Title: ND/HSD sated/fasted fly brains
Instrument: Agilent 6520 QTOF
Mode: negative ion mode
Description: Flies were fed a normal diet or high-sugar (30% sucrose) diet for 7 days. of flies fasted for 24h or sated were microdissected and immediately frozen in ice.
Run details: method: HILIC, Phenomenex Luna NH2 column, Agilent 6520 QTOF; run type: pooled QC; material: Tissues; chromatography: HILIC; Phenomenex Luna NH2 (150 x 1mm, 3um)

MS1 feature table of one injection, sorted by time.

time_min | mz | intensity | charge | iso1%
12.22 | 274.922 | 1.3e3 | - | -
12.22 | 376.804 | 1.3e3 | - | -
12.22 | 482.705 | 1.2e3 | - | -
12.22 | 171.181 | 1.1e3 | - | -
12.22 | 396.929 | 1.1e3 | - | -
12.22 | 171.070 | 9.5e2 | - | -
12.22 | 1000.932 | 8.0e2 | - | -
12.23 | 200.932 | 2.1e3 | - | -
12.23 | 480.769 | 1.7e3 | - | -
12.23 | 420.978 | 1.7e3 | - | -
12.23 | 340.974 | 1.4e3 | - | -
12.23 | 260.888 | 1.3e3 | - | -
12.23 | 340.895 | 1.3e3 | - | -
12.23 | 474.756 | 1.2e3 | - | -
12.23 | 380.965 | 1.2e3 | - | -
12.23 | 422.890 | 1.1e3 | - | -
12.23 | 478.770 | 1.1e3 | - | -
12.23 | 596.681 | 1.1e3 | - | -
12.23 | 416.797 | 9.5e2 | - | -
12.23 | 438.841 | 9.4e2 | - | -
12.23 | 478.852 | 9.0e2 | - | -
12.25 | 282.936 | 1.8e3 | - | -
12.25 | 420.895 | 1.5e3 | - | -
12.25 | 338.898 | 1.5e3 | - | -
12.25 | 422.974 | 1.4e3 | - | -
12.25 | 256.972 | 1.4e3 | - | -
12.25 | 520.761 | 1.3e3 | - | -
12.25 | 414.800 | 1.3e3 | - | -
12.25 | 502.897 | 1.3e3 | - | -
12.25 | 420.816 | 1.3e3 | - | -
12.25 | 283.019 | 1.2e3 | - | -
12.25 | 298.885 | 1.2e3 | - | -
12.25 | 520.839 | 1.1e3 | - | -
12.25 | 240.926 | 1.1e3 | - | -
12.25 | 258.970 | 9.7e2 | - | -
12.25 | 147.024 | 9.4e2 | - | -
12.25 | 562.839 | 7.5e2 | - | -
12.28 | 526.937 | 2.1e3 | - | -
12.28 | 402.934 | 1.7e3 | - | -
12.28 | 320.934 | 1.6e3 | - | -
12.28 | 470.982 | 1.5e3 | - | -
12.28 | 362.858 | 1.4e3 | - | -
12.28 | 446.936 | 1.4e3 | - | -
12.28 | 239.010 | 1.3e3 | - | -
12.28 | 486.926 | 1.3e3 | - | -
12.28 | 296.888 | 1.1e3 | - | -
12.28 | 346.970 | 1.0e3 | - | -
12.28 | 526.775 | 9.5e2 | - | -
12.28 | 322.931 | 8.3e2 | - | -
12.28 | 387.987 | 7.6e2 | - | -
12.28 | 567.010 | 7.3e2 | - | -
12.28 | 436.928 | 7.0e2 | - | -
12.30 | 388.981 | 2.4e3 | - | -
12.30 | 323.011 | 1.8e3 | - | -
12.30 | 365.020 | 1.7e3 | - | -
12.30 | 238.930 | 1.6e3 | - | -
12.30 | 298.967 | 1.5e3 | - | -
12.30 | 306.898 | 1.3e3 | - | -
12.32 | 958.971 | 8.2e2 | - | -
12.33 | 527.016 | 2.1e3 | - | -
12.33 | 157.165 | 1.9e3 | - | -
12.33 | 176.087 | 1.5e3 | - | -
12.33 | 502.975 | 1.2e3 | - | -
12.33 | 404.930 | 1.1e3 | - | -
12.33 | 504.881 | 9.8e2 | - | -
12.33 | 494.023 | 9.1e2 | - | -
12.33 | 529.006 | 8.6e2 | - | -
12.33 | 398.989 | 8.5e2 | - | -
12.33 | 201.012 | 8.4e2 | - | -
12.33 | 446.859 | 7.8e2 | - | -
12.33 | 584.972 | 7.6e2 | - | -
12.33 | 560.925 | 6.9e2 | - | -
12.35 | 127.041 | 1.6e3 | - | -
12.35 | 609.013 | 1.1e3 | - | -
12.35 | 380.974 | 1.0e3 | - | -
12.35 | 487.008 | 8.4e2 | - | -
12.35 | 584.881 | 8.3e2 | - | -
12.35 | 505.027 | 8.3e2 | - | -
12.35 | 380.889 | 6.9e2 | - | -
12.37 | 255.277 | 1.6e3 | - | -
12.37 | 468.897 | 1.4e3 | - | -
12.37 | 880.031 | 1.3e3 | - | -
12.37 | 208.975 | 1.2e3 | - | -
12.38 | 304.900 | 1.9e3 | - | -
12.38 | 590.958 | 1.6e3 | - | -
12.38 | 484.929 | 1.5e3 | - | -
12.38 | 136.977 | 1.2e3 | - | -
12.38 | 428.971 | 1.2e3 | - | -
12.38 | 447.012 | 1.2e3 | - | -
12.40 | 286.950 | 2.2e3 | - | -
12.40 | 328.943 | 2.0e3 | - | -
12.40 | 485.013 | 2.0e3 | - | -
12.40 | 292.936 | 1.4e3 | - | -
12.40 | 405.010 | 1.3e3 | - | -
12.40 | 574.938 | 1.3e3 | - | -
12.40 | 364.856 | 1.3e3 | - | -
12.40 | 420.974 | 1.2e3 | - | -
12.40 | 310.961 | 1.1e3 | - | -
12.40 | 388.893 | 1.1e3 | - | -
12.40 | 633.053 | 9.7e2 | - | -
